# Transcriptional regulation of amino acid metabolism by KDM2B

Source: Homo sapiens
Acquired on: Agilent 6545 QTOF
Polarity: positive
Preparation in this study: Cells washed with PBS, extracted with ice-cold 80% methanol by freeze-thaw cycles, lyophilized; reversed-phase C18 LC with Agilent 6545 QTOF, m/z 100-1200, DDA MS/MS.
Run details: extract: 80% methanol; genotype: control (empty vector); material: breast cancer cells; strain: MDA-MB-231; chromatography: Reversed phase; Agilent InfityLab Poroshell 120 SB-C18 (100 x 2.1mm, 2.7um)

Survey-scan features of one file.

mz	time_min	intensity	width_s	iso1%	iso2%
183.643	1.05	2.0e5	8	-	-
522.899	1.06	1.6e6	3	35	-
590.885	1.06	1.5e6	3	-	-
282.976	1.06	1.3e6	3	31	-
250.949	1.06	5.7e5	3	-	-
170.957	1.06	5.6e5	3	-	-
606.863	1.06	5.5e5	3	-	-
156.978	1.06	2.8e5	3	-	-
205.957	1.07	1.2e6	3	-	-
726.862	1.07	1.0e6	3	36	-
794.849	1.07	6.4e5	3	-	-
225.204	1.07	6.0e5	5	-	-
113.116	1.07	5.5e5	10	-	-
356.907	1.08	1.6e6	3	-	-
560.869	1.08	1.5e6	3	16	-
406.948	1.08	1.5e6	3	-	-
658.872	1.08	1.3e6	3	-	-
613.884	1.08	1.1e6	3	-	-
759.853	1.08	1.1e6	2	-	-
597.873	1.08	8.4e5	3	-	-
827.839	1.08	7.2e5	2	-	-
862.837	1.08	5.7e5	3	-	-
441.296	1.08	4.5e5	6	-	-
652.853	1.08	4.3e5	3	-	-
678.867	1.08	4.1e5	2	-	-
584.872	1.08	3.3e5	3	-	-
788.830	1.08	3.0e5	3	-	-
345.333	1.08	2.7e5	6	-	-
474.936	1.09	1.1e6	3	-	-
258.899	1.09	1.1e6	2	-	-
191.076	1.09	6.1e5	4	-	-
115.037	1.09	5.7e5	3	-	-
327.051	1.09	4.1e5	3	-	-
440.871	1.09	2.7e5	3	-	-
259.064	1.09	2.3e5	3	-	-
256.928	1.11	1.6e6	2	-	-
218.186	1.11	1.4e6	8	-	-
193.131	1.11	1.2e6	6	14	-
160.181	1.11	5.3e5	7	-	-
293.151	1.11	3.9e5	5	-	-
